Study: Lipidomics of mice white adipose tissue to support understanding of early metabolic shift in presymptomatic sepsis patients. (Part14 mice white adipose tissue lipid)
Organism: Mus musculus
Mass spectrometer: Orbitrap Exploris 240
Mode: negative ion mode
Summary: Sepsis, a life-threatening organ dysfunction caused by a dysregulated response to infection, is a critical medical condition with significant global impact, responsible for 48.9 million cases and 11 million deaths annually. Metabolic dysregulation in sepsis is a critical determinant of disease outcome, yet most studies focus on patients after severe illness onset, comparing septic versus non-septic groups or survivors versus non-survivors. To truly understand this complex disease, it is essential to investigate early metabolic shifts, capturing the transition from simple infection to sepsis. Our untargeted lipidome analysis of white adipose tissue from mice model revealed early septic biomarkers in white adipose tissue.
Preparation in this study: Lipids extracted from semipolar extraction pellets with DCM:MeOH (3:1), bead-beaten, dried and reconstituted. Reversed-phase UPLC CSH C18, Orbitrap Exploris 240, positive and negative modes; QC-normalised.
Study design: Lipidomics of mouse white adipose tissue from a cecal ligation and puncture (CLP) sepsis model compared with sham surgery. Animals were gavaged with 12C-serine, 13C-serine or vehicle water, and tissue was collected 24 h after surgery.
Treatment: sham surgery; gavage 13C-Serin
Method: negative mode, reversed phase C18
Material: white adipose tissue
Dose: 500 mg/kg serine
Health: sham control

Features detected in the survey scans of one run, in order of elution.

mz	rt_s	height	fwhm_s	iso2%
221.842	32	8.3e5	11	-
201.802	33	2.0e6	3	-
219.845	33	1.3e6	10	-
257.819	33	6.3e5	4	-
255.822	33	5.9e5	4	-
219.892	33	2.4e5	5	-
243.820	33	2.2e6	2	-
207.837	33	1.9e6	4	-
205.840	33	1.8e6	4	-
242.898	33	9.7e5	3	-
230.843	33	7.2e5	3	-
209.834	33	6.5e5	4	-
216.822	33	6.0e5	3	-
341.109	33	4.5e5	4	-
278.828	33	3.2e5	3	-
377.085	33	2.9e5	2	-
387.114	33	2.7e5	3	-
264.830	33	2.7e5	2	-
221.889	33	2.4e5	4	-
221.814	33	2.3e5	2	-
228.846	34	9.8e5	3	-
244.895	34	6.7e5	3	-
206.855	34	4.0e5	3	-
265.904	34	3.1e5	3	-
217.866	36	5.2e5	7	-
210.950	36	1.4e6	4	-
221.025	36	5.9e5	7	-
435.957	36	4.7e5	3	-
229.874	36	4.0e5	3	-
225.897	36	3.9e5	3	-
239.949	36	3.3e5	3	-
301.914	37	1.8e6	5	39
256.955	37	1.2e6	4	-
311.943	37	6.6e5	3	-
493.241	37	4.8e5	4	-
357.948	37	2.5e5	4	-
291.885	38	1.9e6	5	72
282.989	38	1.5e6	5	6
451.016	38	8.8e5	3	-
300.999	38	7.6e5	4	-
337.890	38	6.6e5	4	60
347.919	38	5.7e5	4	-
327.862	38	5.3e5	5	-
329.859	38	5.1e5	5	-
326.996	38	2.6e5	3	-
349.916	38	2.6e5	5	-
343.046	38	2.4e5	5	-
295.879	38	2.3e5	5	-
226.007	38	2.2e5	4	-
329.927	38	2.4e6	5	42
224.027	38	1.8e6	5	8
225.025	38	1.5e6	5	-
225.008	38	1.5e6	5	-
339.955	38	1.2e6	5	14
241.039	38	1.1e6	5	-
299.026	38	9.1e5	5	15
461.977	38	6.3e5	3	33
497.954	38	6.0e5	3	51
507.983	38	5.7e5	4	25
405.925	38	3.1e5	4	49
375.932	39	1.8e6	5	41
535.996	39	1.5e6	5	26
365.903	39	1.2e6	5	74
385.961	39	9.5e5	5	14
479.029	39	5.4e5	4	-
431.985	39	3.0e5	5	-
242.176	39	2.5e5	5	-
357.966	39	2.2e5	4	-
309.963	40	1.2e6	5	13
299.935	40	1.2e6	6	-
319.080	40	8.8e5	5	-
384.000	40	4.4e5	5	15
459.998	40	3.9e5	4	-
327.976	40	3.9e5	5	72
387.000	40	3.7e5	5	-
611.992	40	3.1e5	3	-
283.006	40	3.0e5	5	-
338.005	40	2.8e5	5	-
282.010	40	2.6e5	5	-
342.992	40	2.2e5	5	-
610.015	40	5.4e5	5	-
301.931	40	4.3e5	5	-
289.906	42	3.8e5	5	-
291.902	42	2.7e5	5	-
439.922	43	1.1e6	6	-
441.919	43	7.1e5	6	-
433.006	43	6.1e5	6	-
317.037	43	5.5e5	5	-
401.950	43	4.2e5	4	-
407.940	43	4.0e5	4	-
426.952	43	3.1e5	3	-
479.944	43	2.5e5	8	-
411.979	43	2.5e5	3	-
684.033	44	1.3e6	6	33
300.963	44	5.2e5	4	-
302.961	44	4.3e5	3	-
687.013	44	2.7e5	3	-
441.901	44	2.2e5	5	-
298.047	44	2.2e6	5	-
299.043	44	1.2e6	5	-
374.245	44	9.6e5	4	-
351.034	44	5.7e5	4	-
203.074	44	4.1e5	5	-
433.964	45	1.3e6	5	18
420.250	45	1.3e6	3	-
423.935	45	1.1e6	5	55
574.038	45	1.0e6	3	73
381.986	45	9.7e5	5	-
315.057	45	8.2e5	4	-
339.056	45	5.5e5	3	-
538.062	45	5.2e5	3	-
338.984	45	5.1e5	5	-
540.059	45	4.8e5	3	-
373.045	45	4.1e5	5	-
488.238	45	2.6e5	3	-
400.972	45	2.6e5	5	-
353.031	45	2.5e5	6	-
201.071	45	2.5e5	8	-
341.051	45	2.1e5	7	-
503.084	46	2.1e6	5	21
224.027	46	1.9e6	5	-
225.025	46	1.8e6	3	-
530.043	46	1.2e6	5	-
203.087	46	1.1e6	8	-
321.982	46	1.0e6	5	15
226.007	46	9.5e5	4	-
240.059	46	9.1e5	3	-
227.004	46	7.8e5	3	-
327.034	46	7.0e5	5	-
241.056	46	6.7e5	3	-
405.011	46	6.4e5	5	-
329.030	46	5.0e5	5	-
375.024	46	4.1e5	6	-
371.041	46	3.8e5	6	-
490.993	46	3.5e5	12	-
606.040	46	2.9e5	4	-
509.918	46	2.7e5	10	-
429.049	46	2.4e5	5	-
570.846	46	2.3e5	27	-
449.951	46	1.6e6	4	45
459.980	46	7.1e5	5	-
377.946	46	6.0e5	5	-
451.969	46	3.8e5	5	-
517.986	46	3.4e5	4	-
330.953	46	2.6e5	3	-
265.148	47	1.4e6	3	-
371.958	47	1.1e6	5	-
396.959	47	6.0e5	5	-
328.955	47	5.2e5	6	-
399.035	47	5.1e5	5	-
440.923	47	2.8e5	3	-
386.931	47	2.8e5	4	-
361.929	47	2.8e5	5	-
553.963	47	2.5e5	5	-
398.035	47	2.3e5	5	-
367.918	48	7.8e5	7	-
297.153	48	6.9e5	5	-
301.006	48	4.6e5	3	-
414.995	48	4.5e5	3	-
461.019	48	4.3e5	10	-
668.003	48	3.5e5	4	-
444.988	48	2.5e5	5	-
537.035	48	2.4e5	3	-
568.014	48	1.9e6	4	63
549.090	48	1.5e6	3	25
505.046	48	3.7e5	4	-
299.150	48	3.0e5	3	-
572.010	48	2.9e5	3	-
463.912	48	2.6e5	4	-
523.970	48	2.6e5	3	-
461.909	49	2.5e5	4	-
373.039	49	2.2e6	4	17
429.987	49	1.9e6	3	-
603.991	49	1.7e6	3	88
285.065	49	1.5e6	3	-
399.901	49	1.4e6	4	96
622.052	49	1.0e6	3	-
612.024	49	8.7e5	3	-
283.066	49	7.5e5	3	-
451.016	49	6.9e5	4	-
391.963	49	6.6e5	4	-
821.109	49	6.3e5	2	-
413.923	49	5.9e5	4	-
415.086	49	5.9e5	4	-
403.895	49	5.3e5	3	-
367.987	49	4.6e5	3	-
596.054	49	4.5e5	3	-
469.941	49	4.1e5	4	53
638.100	49	3.8e5	2	-
417.046	49	3.5e5	4	-
417.961	49	3.0e5	8	-
565.012	49	2.9e5	7	-
459.912	49	2.6e5	4	-
393.961	49	2.5e5	3	-
583.936	49	2.4e5	5	-
808.081	49	2.2e5	3	-
637.026	49	2.2e5	3	-
234.761	49	2.2e5	50	-
445.041	49	2.2e5	4	-
487.993	50	2.3e6	7	19
682.054	50	1.1e6	5	42
401.993	50	7.7e5	4	-
607.986	50	4.3e5	3	-
407.933	50	4.1e5	5	-
434.010	50	3.8e5	4	-
444.040	50	3.2e5	4	-
230.766	50	2.2e5	5	-
540.115	51	1.0e6	3	-
530.087	51	9.7e5	3	58
511.162	51	7.8e5	3	-
414.995	51	5.9e5	3	-
346.054	51	3.5e5	3	-
433.920	51	3.0e5	7	-
638.009	51	2.9e5	4	-
627.981	51	2.6e5	4	-
469.021	51	2.6e5	4	-
481.959	51	2.4e5	7	-
425.888	51	2.2e5	4	-
317.101	51	1.3e6	3	-
336.025	51	5.9e5	3	-
325.996	51	5.6e5	3	-
309.174	51	5.0e5	3	-
495.048	51	3.7e5	2	-
327.993	51	3.3e5	3	-
535.019	51	2.9e5	5	-
423.891	51	2.5e5	5	-
642.033	53	1.5e6	3	64
311.169	53	1.4e6	5	7
623.109	53	1.2e6	3	-
470.978	53	8.2e5	8	-
606.056	53	8.2e5	5	31
300.026	53	7.1e5	5	-
568.128	53	6.3e5	3	-
712.028	53	5.0e5	3	-
301.023	53	4.9e5	5	-
525.989	53	3.8e5	7	-
650.067	53	3.3e5	3	-
592.004	53	3.2e5	4	-
604.105	53	2.8e5	3	-
413.003	53	2.3e5	3	-
402.974	53	2.2e5	3	-
421.226	53	2.2e5	4	-
702.000	53	2.1e5	3	-
313.078	53	1.8e6	3	15
388.155	53	1.7e6	3	-
441.937	53	1.5e6	5	-
445.976	53	1.2e6	5	-
451.966	53	1.1e6	5	-
756.073	53	1.0e6	3	36
456.005	53	8.5e5	4	-
507.983	53	7.7e5	4	18
497.954	53	6.8e5	4	55
651.122	53	6.0e5	3	-
678.080	53	5.3e5	3	-
716.052	53	5.2e5	3	76
697.128	53	5.0e5	3	45
396.001	53	4.9e5	4	-
473.054	53	4.3e5	4	-
479.030	53	3.9e5	4	-
401.051	53	3.7e5	4	-
497.034	53	3.5e5	4	-
472.054	53	3.0e5	3	-
445.060	53	2.7e5	4	-
460.950	54	4.5e5	5	-
741.043	54	3.3e5	3	-
353.200	54	3.1e5	3	-
474.991	54	2.9e5	7	-
403.048	54	2.4e5	4	-
666.059	55	1.0e6	3	46
462.946	55	3.0e5	4	-
433.956	55	2.0e6	3	53
209.013	55	1.2e6	4	-
443.985	55	9.6e5	3	-
423.927	55	8.6e5	3	-
425.924	55	6.3e5	3	24
219.845	56	4.0e5	9	-
256.955	57	4.4e5	9	-
341.049	57	2.1e5	9	-
210.950	57	5.7e5	10	-
207.837	57	3.1e5	9	-
473.074	57	3.0e5	5	-
491.998	57	2.7e5	4	-
325.184	58	1.0e6	6	6
293.179	58	4.5e5	3	-
224.027	58	4.5e5	6	-
225.025	59	3.3e5	5	-
221.842	59	3.0e5	9	-
537.931	59	3.6e5	7	57
547.960	59	2.9e5	6	-
233.155	59	2.9e5	4	-
497.910	60	1.4e6	4	78
517.968	60	1.2e6	4	24
551.983	60	1.2e6	5	59
562.012	60	1.1e6	5	26
533.058	60	8.9e5	5	26
519.006	60	3.6e5	7	30
501.904	60	3.0e5	3	-
511.933	60	2.4e5	3	-
740.042	61	8.5e5	3	46
651.122	61	4.2e5	3	31
359.084	61	1.0e6	7	16
716.052	61	6.9e5	3	72
475.053	62	4.4e5	6	-
565.012	62	4.4e5	6	-
583.937	62	2.6e5	3	-
756.072	63	2.0e6	3	-
804.118	63	1.9e6	3	33
533.998	63	1.8e6	3	19
517.935	63	1.2e6	3	-
477.050	63	4.5e5	3	-
551.915	63	3.9e5	4	-
579.064	63	3.7e5	4	-
549.917	63	3.7e5	3	-
573.032	63	3.6e5	4	-
375.025	63	2.9e5	5	-
536.947	63	2.7e5	4	-
755.094	63	2.1e5	5	-
870.045	64	2.1e6	3	46
449.043	64	9.3e5	3	-
299.026	64	8.3e5	3	-
317.037	64	7.9e5	3	-
816.039	64	6.6e5	3	-
452.072	64	6.1e5	3	-
345.031	64	6.1e5	3	-
521.081	64	5.7e5	3	-
393.070	64	5.2e5	3	-
907.091	64	4.9e5	3	-
600.061	64	3.5e5	3	-
439.077	64	3.5e5	3	-
431.032	64	3.5e5	3	-
227.491	64	2.4e5	6	-
801.139	65	1.4e6	3	-
203.087	65	1.3e6	3	-
867.073	65	1.2e6	3	-
553.048	65	6.8e5	3	-
470.020	65	6.3e5	4	-
203.074	65	3.4e5	4	-
818.040	65	2.8e5	5	-
516.024	65	2.7e5	3	-
487.021	65	2.7e5	4	-
387.097	65	2.4e5	3	-
357.014	65	2.4e5	5	-
423.074	65	2.3e5	3	-
866.085	65	1.7e6	3	-
845.164	65	1.5e6	4	65
864.089	65	1.4e6	5	-
814.060	65	1.0e6	4	52
582.002	65	9.8e5	5	29
571.973	65	9.5e5	5	57
564.330	65	8.8e5	3	-
826.118	65	6.8e5	3	-
552.273	65	5.4e5	3	-
547.073	65	4.8e5	6	27
784.993	65	4.5e5	3	-
546.073	65	3.7e5	4	-
600.007	65	3.5e5	6	35
519.078	65	2.3e5	6	-
519.995	66	9.9e5	6	-
530.023	66	7.3e5	5	-
475.071	66	3.6e5	7	90
549.010	66	3.2e5	5	-
500.278	66	3.1e5	3	-
547.939	66	3.0e5	5	-
419.050	67	1.3e6	3	17
339.200	67	6.5e5	6	-
544.997	67	5.8e5	5	25
860.065	67	4.8e5	3	46
509.966	67	4.6e5	6	-
852.035	67	4.3e5	3	43
571.054	67	3.8e5	6	-
515.957	67	1.6e6	5	21
534.969	67	5.4e5	5	50
476.278	67	4.2e5	3	-
850.038	67	3.8e5	3	-
549.937	67	3.4e5	4	-
543.915	67	2.8e5	3	-
904.110	67	2.5e5	5	49
589.980	67	2.4e5	5	-
538.981	67	2.2e5	5	-
562.012	68	8.6e5	7	-
551.983	68	1.2e6	8	64
528.273	68	8.0e5	3	-
534.058	68	4.9e5	7	-
609.038	70	1.6e6	3	27
373.953	70	2.4e5	14	-
617.934	70	6.4e5	3	84
627.963	70	3.7e5	4	61
221.025	71	2.8e5	17	-
533.058	72	9.7e5	8	-
551.051	72	3.8e5	3	-
581.957	72	7.4e5	4	-
591.986	72	3.9e5	5	-
297.047	73	9.5e5	4	17
626.002	74	8.9e5	4	70
607.077	74	6.8e5	5	34
446.385	74	6.6e5	4	-
636.031	74	6.9e5	5	35
206.973	75	2.4e6	18	-
256.955	75	5.6e5	18	-
493.242	75	2.1e5	17	-
